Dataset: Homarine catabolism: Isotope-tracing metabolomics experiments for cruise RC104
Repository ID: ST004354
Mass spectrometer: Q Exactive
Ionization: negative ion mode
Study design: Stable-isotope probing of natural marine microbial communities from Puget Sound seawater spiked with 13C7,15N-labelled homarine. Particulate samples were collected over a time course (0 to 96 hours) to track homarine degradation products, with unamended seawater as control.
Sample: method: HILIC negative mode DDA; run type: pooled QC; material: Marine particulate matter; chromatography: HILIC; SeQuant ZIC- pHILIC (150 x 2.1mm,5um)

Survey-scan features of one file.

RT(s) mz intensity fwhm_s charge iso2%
751 136.862 1.7e4 18 - -
752 173.082 2.1e4 14 - -
753 160.060 2.4e4 9 - -
753 681.209 1.5e4 16 - -
755 157.122 3.7e4 81 - -
755 157.011 1.9e4 5 - -
755 262.901 1.3e4 20 - -
756 164.045 1.8e4 30 - -
757 120.055 8.1e4 11 - -
757 131.035 8.0e4 10 - -
757 148.050 7.9e4 12 - -
757 136.050 7.8e4 11 - -
757 105.044 7.6e4 6 - -
757 134.035 6.5e4 24 - -
757 65.013 6.1e4 20 - -
757 121.051 5.8e4 5 - -
757 163.062 5.7e4 21 - -
757 95.024 5.6e4 20 - -
757 118.040 5.5e4 9 - -
757 130.040 5.4e4 5 - -
757 157.051 5.3e4 6 - -
757 107.024 5.2e4 5 - -
757 171.067 5.1e4 11 - -
757 159.067 5.0e4 20 - -
757 124.050 4.8e4 35 - -
757 193.071 4.6e4 14 - -
757 133.051 4.3e4 19 - -
757 147.066 3.8e4 10 - -
757 175.062 3.3e4 11 - -
757 78.958 2.5e4 25 - -
757 665.214 2.3e4 18 - -
757 146.071 2.3e4 14 - -
757 134.071 2.1e4 13 - -
757 172.062 2.1e4 13 - -
757 187.062 1.8e4 50 - -
757 138.030 1.7e4 26 - -
757 165.077 1.5e4 23 - -
757 134.046 1.5e4 31 - -
758 61.017 6.8e4 6 - -
758 68.013 6.6e4 6 - -
758 116.024 2.3e4 13 - -
758 98.035 1.7e4 30 - -
758 84.019 1.2e4 20 - -
758 274.944 1.2e4 26 - -
758 112.039 1.2e4 29 - -
758 104.024 1.2e4 14 - -
760 221.154 1.5e4 89 - -
760 257.947 1.3e4 21 - -
761 211.066 1.4e4 12 - -
762 190.073 1.6e4 12 - -
763 141.000 6.8e4 7 - -
763 93.008 4.2e4 6 - -
763 186.078 4.0e4 5 - -
763 90.008 3.8e4 15 - -
763 121.039 3.3e4 18 - -
763 73.028 3.1e4 31 - -
763 160.051 2.9e4 22 - -
763 189.077 2.5e4 15 - -
763 210.986 2.1e4 24 - -
763 202.073 2.0e4 14 - -
763 139.050 1.8e4 27 - -
763 89.013 1.8e4 27 - -
763 206.162 1.6e4 32 - -
765 96.976 5.1e4 60 - -
765 172.009 4.7e4 21 - -
765 134.985 1.5e4 59 - -
765 300.049 1.3e4 9 - -
766 341.108 2.1e4 25 - -
766 199.169 1.5e4 108 - -
767 101.034 2.2e4 98 - -
767 146.096 1.7e4 143 - -
767 158.955 1.4e4 67 - -
767 112.998 1.3e4 55 - -
768 214.933 3.2e4 39 - -
768 151.061 1.2e4 15 - -
769 129.018 2.5e4 35 - -
769 133.059 1.7e4 25 - -
769 288.958 1.5e4 23 - -
769 80.973 1.3e4 20 - -
771 134.035 5.7e4 9 - -
771 66.008 2.8e4 44 - -
771 94.003 1.6e4 9 - -
771 127.050 1.3e4 24 - -
771 140.045 1.2e4 30 - -
771 194.969 1.2e4 20 - -
772 105.044 9.2e4 7 - -
772 131.035 5.7e4 7 - -
772 162.066 4.2e4 6 - -
772 93.008 3.2e4 8 - -
772 119.024 2.5e4 7 - -
772 135.030 1.8e4 10 - -
772 166.061 1.6e4 37 - -
772 154.086 1.3e4 17 - -
773 121.028 3.4e4 25 - -
774 88.039 9.0e4 31 - -
774 264.910 1.9e4 29 - -
774 200.953 1.5e4 34 - -
775 415.145 8.2e4 15 1 -
775 212.131 3.6e4 56 - -
775 61.036 2.0e4 12 - -
775 220.944 1.6e4 10 - -
775 211.786 1.5e4 11 - -
775 254.912 1.5e4 20 - -
775 212.927 1.4e4 10 - -
777 167.996 5.3e4 25 - -
777 94.992 2.3e4 49 - -
777 212.019 2.1e4 10 - -
777 150.937 1.2e4 39 - -
778 145.051 7.1e4 12 - -
778 248.973 1.5e4 13 - -
778 250.922 1.5e4 9 - -
778 356.894 1.3e4 50 - -
779 94.963 4.7e4 119 - -
779 399.046 2.0e4 15 - -
779 177.039 1.8e4 24 - -
779 264.412 1.5e4 22 - -
779 267.902 1.4e4 21 - -
781 147.029 7.5e4 36 - -
781 101.023 4.5e4 24 - -
781 212.238 2.8e4 20 - -
781 105.935 1.4e4 126 - -
781 326.875 1.3e4 30 - -
782 274.944 1.5e4 13 - -
784 61.998 2.6e4 85 - -
784 323.028 1.9e4 23 - -
784 301.924 1.2e4 18 - -
786 61.115 8.2e4 29 - -
786 211.279 4.9e4 20 - -
786 205.035 1.2e4 14 - -
787 100.039 2.4e4 26 - -
787 264.910 1.5e4 22 - -
787 288.958 1.3e4 27 - -
787 274.922 1.2e4 25 - -
788 212.123 1.7e4 29 - -
788 150.030 1.4e4 7 - -
790 145.051 8.1e4 5 - -
790 173.046 1.5e4 29 - -
791 141.000 6.8e4 34 - -
791 80.915 4.3e4 96 - -
791 212.017 3.8e4 24 - -
791 146.035 1.7e4 24 - -
791 140.045 1.5e4 12 - -
792 421.075 2.2e4 15 - -
792 212.123 1.9e4 20 - -
793 273.157 2.2e4 19 - -
793 274.909 1.5e4 43 - -
795 145.051 9.9e4 17 - -
796 61.017 9.2e4 6 - -
796 157.000 1.5e4 13 - -
797 192.972 7.6e4 115 - -
797 198.955 3.3e4 118 - -
797 316.901 1.8e4 73 - -
797 166.022 1.8e4 22 - -
797 262.901 1.6e4 24 - -
797 61.003 1.3e4 45 - -
798 61.018 3.9e4 9 - -
798 301.162 2.5e4 14 - -
798 250.922 1.8e4 8 - -
798 82.005 1.8e4 21 - -
798 271.900 1.7e4 26 - -
798 157.010 1.3e4 11 - -
800 333.059 3.3e4 18 - -
801 259.141 2.8e4 16 - -
802 175.024 7.4e4 20 - -
802 131.034 2.6e4 20 - -
802 300.924 1.8e4 97 - -
802 61.002 1.8e4 33 - -
802 267.902 1.6e4 19 - -
804 140.011 3.1e4 26 - -
804 134.865 1.6e4 41 - -
805 121.028 6.9e4 20 - -
806 61.017 8.9e4 5 - -
806 212.132 3.6e4 38 - -
806 180.957 3.4e4 21 - -
806 181.013 1.6e4 19 - -
806 200.953 1.4e4 19 - -
807 174.940 4.1e4 150 - -
807 115.002 3.9e4 27 - -
807 94.992 3.0e4 14 - -
808 212.026 2.0e4 90 - -
808 257.947 1.8e4 54 - -
808 264.412 1.6e4 10 - -
808 220.944 1.6e4 24 - -
809 61.115 9.4e4 11 - -
809 91.021 5.7e4 135 - -
809 212.874 5.4e4 26 - -
809 211.279 5.2e4 20 - -
809 212.236 4.2e4 15 - -
809 174.973 2.8e4 94 - -
809 156.938 1.9e4 23 - -
809 304.886 1.7e4 15 - -
809 199.937 1.6e4 33 - -
809 314.881 1.2e4 15 - -
811 111.055 6.0e4 10 - -
811 211.912 5.8e4 14 - -
811 134.016 2.4e4 25 - -
811 61.025 2.0e4 35 - -
811 119.060 1.7e4 17 - -
811 173.082 1.7e4 11 - -
811 104.024 1.6e4 18 - -
811 76.997 1.5e4 57 - -
811 138.030 1.4e4 22 - -
811 69.008 1.3e4 12 - -
812 82.028 9.3e4 11 - -
812 148.050 7.5e4 13 - -
812 123.055 6.9e4 8 - -
812 134.035 6.9e4 5 - -
812 141.000 6.7e4 8 - -
812 122.035 6.5e4 5 - -
812 163.061 6.1e4 8 - -
812 131.035 6.0e4 12 - -
812 110.035 5.4e4 8 - -
812 107.024 5.4e4 5 - -
812 107.043 5.2e4 5 - -
812 171.067 5.0e4 5 - -
812 133.051 4.8e4 8 - -
812 147.066 4.2e4 8 - -
812 108.019 3.6e4 10 - -
812 93.008 3.5e4 5 - -
812 186.078 3.4e4 17 - -
812 162.066 3.4e4 15 - -
812 96.055 3.2e4 10 - -
812 149.046 3.1e4 10 - -
812 198.078 2.3e4 11 - -
812 230.967 2.2e4 46 - -
812 108.055 1.9e4 15 - -
812 202.073 1.8e4 25 - -
812 152.045 1.7e4 22 - -
812 161.082 1.7e4 45 - -
812 120.019 1.6e4 10 - -
812 127.050 1.5e4 11 - -
812 133.059 1.4e4 10 - -
812 152.985 1.4e4 14 - -
813 205.159 7.6e4 188 - -
813 121.028 4.6e4 4 - -
813 185.082 1.4e4 17 - -
814 274.944 1.5e4 43 - -
816 61.036 3.9e4 20 - -
816 137.026 2.1e4 14 - -
816 275.891 1.4e4 8 - -
817 232.964 1.3e4 19 - -
817 157.010 1.2e4 11 - -
818 212.238 2.2e4 15 - -
818 157.000 1.5e4 12 - -
818 133.943 1.4e4 14 - -
818 355.870 1.3e4 15 - -
818 220.916 1.3e4 10 - -
818 298.903 1.3e4 69 - -
819 150.958 4.7e4 97 - -
821 145.051 9.6e4 9 - -
821 61.115 7.9e4 9 - -
821 190.918 3.1e4 104 - -
821 198.078 2.3e4 24 - -
821 187.062 2.2e4 28 - -
821 89.013 1.5e4 31 - -
821 179.055 1.4e4 22 - -
821 340.916 1.4e4 16 - -
822 93.016 2.5e4 30 - -
822 172.062 1.9e4 44 - -
822 212.927 1.3e4 9 - -
824 142.962 2.3e4 22 - -
824 118.003 1.6e4 58 - -
824 322.918 1.3e4 19 - -
824 160.953 1.3e4 57 - -
825 148.112 4.1e4 155 - -
825 66.008 2.7e4 58 - -
825 100.003 1.7e4 13 - -
825 211.066 1.5e4 15 - -
825 262.413 1.4e4 27 - -
825 244.925 1.3e4 17 - -
826 156.942 7.2e4 113 - -
826 208.949 4.3e4 110 - -
826 61.998 3.0e4 30 - -
827 94.992 3.5e4 20 - -
827 238.948 2.5e4 37 - -
827 288.958 1.7e4 46 - -
827 232.924 1.6e4 13 - -
827 171.138 1.6e4 30 - -
829 131.035 4.7e4 18 - -
829 188.953 3.9e4 63 - -
829 254.912 1.9e4 50 - -
829 165.077 1.7e4 22 - -
829 164.045 1.7e4 36 - -
829 154.086 1.6e4 11 - -
829 106.942 1.3e4 11 - -
829 200.953 1.2e4 34 - -
830 145.051 8.7e4 6 - -
830 174.066 1.5e4 28 - -
831 212.236 4.7e4 5 - -
831 211.911 4.0e4 9 - -
831 263.911 2.9e4 10 - -
831 290.922 1.3e4 15 - -
831 110.023 1.2e4 11 - -
832 102.055 4.2e4 82 - -
832 143.107 4.0e4 41 - -
832 173.977 2.4e4 47 - -
832 92.974 2.2e4 29 - -
832 318.886 1.6e4 11 - -
832 142.980 1.5e4 34 - -
832 138.913 1.5e4 19 - -
834 274.909 1.8e4 23 - -
834 116.958 1.8e4 21 - -
834 241.011 1.4e4 12 - -
834 334.863 1.3e4 13 - -
835 250.922 2.0e4 17 - -
835 116.034 1.8e4 20 - -
835 100.003 1.4e4 7 - -
835 212.362 1.3e4 20 - -
836 94.963 4.5e4 31 - -
836 212.131 3.7e4 43 - -
836 193.972 2.2e4 24 - -
836 256.890 1.3e4 25 - -
836 264.412 1.3e4 18 - -
837 212.124 1.6e4 18 - -
839 120.055 9.8e4 13 - -
839 122.035 9.1e4 6 - -
839 82.028 8.9e4 23 - -
839 163.061 8.6e4 13 - -
839 133.051 7.8e4 6 - -
839 134.035 7.6e4 33 - -
839 157.051 6.3e4 9 - -
839 118.040 6.2e4 17 - -
839 171.067 5.9e4 9 - -
839 124.050 5.9e4 13 - -
839 107.024 5.6e4 17 - -
839 159.067 5.1e4 17 - -
839 138.066 4.5e4 26 - -
839 162.066 3.8e4 17 - -
839 207.952 3.6e4 115 - -
839 134.071 3.6e4 6 - -
839 144.056 2.9e4 17 - -
839 137.034 2.8e4 21 - -
839 160.051 2.7e4 20 - -
839 146.071 2.7e4 9 - -
839 133.039 2.5e4 16 - -
839 94.028 2.4e4 10 - -
839 161.046 2.3e4 16 - -
839 138.030 2.3e4 19 - -
839 140.045 2.3e4 9 - -
839 123.019 2.0e4 25 - -
839 203.093 1.6e4 13 - -
839 135.066 1.5e4 19 - -
840 61.115 8.0e4 6 - -
840 130.040 7.8e4 9 - -
840 121.051 6.7e4 9 - -
840 150.066 6.6e4 18 - -
840 147.066 5.4e4 6 - -
840 121.039 4.3e4 19 - -
840 211.279 4.1e4 9 - -
840 125.034 3.9e4 6 - -
840 149.046 3.7e4 7 - -
840 111.019 3.2e4 13 - -
840 119.024 2.6e4 10 - -
840 116.024 2.3e4 24 - -
840 216.088 1.7e4 25 - -
840 184.062 1.7e4 18 - -
840 166.061 1.7e4 29 - -
840 117.019 1.7e4 27 - -
840 94.003 1.3e4 45 - -
840 284.267 1.3e4 36 - -
840 95.060 1.2e4 13 - -
841 215.082 2.0e4 66 - -
841 242.423 1.6e4 8 - -
844 256.946 4.3e4 112 - -
844 94.992 3.5e4 32 - -
844 264.910 2.3e4 38 - -
844 274.922 1.2e4 6 - -
844 132.019 1.2e4 10 - -
845 259.022 4.5e4 24 - -
846 211.786 1.5e4 25 - -
848 145.051 8.0e4 9 - -
848 149.962 4.7e4 113 - -
848 272.924 3.7e4 100 - -
848 262.911 1.5e4 5 - -
848 253.902 1.5e4 21 - -
848 157.011 1.2e4 24 - -
848 84.019 1.2e4 8 - -
849 61.115 9.1e4 14 - -
849 222.914 1.3e4 10 - -
849 76.987 1.2e4 14 - -
850 191.975 6.3e4 113 - -
850 271.900 1.7e4 27 - -
850 264.943 1.7e4 113 - -
850 248.965 1.7e4 13 - -
850 220.944 1.6e4 30 - -
850 304.886 1.4e4 10 - -
852 172.976 8.8e4 112 - -
852 92.049 3.6e4 168 - -
852 220.916 2.2e4 9 - -
852 245.913 1.5e4 30 - -
852 665.214 1.3e4 6 - -
852 212.238 1.3e4 6 - -
853 61.017 8.0e4 13 - -
853 164.938 2.9e4 33 - -
853 258.944 2.1e4 30 - -
853 92.966 1.9e4 43 - -
853 109.076 1.7e4 36 - -
853 158.955 1.5e4 34 - -
854 222.929 3.9e4 78 - -
854 129.091 2.1e4 30 - -
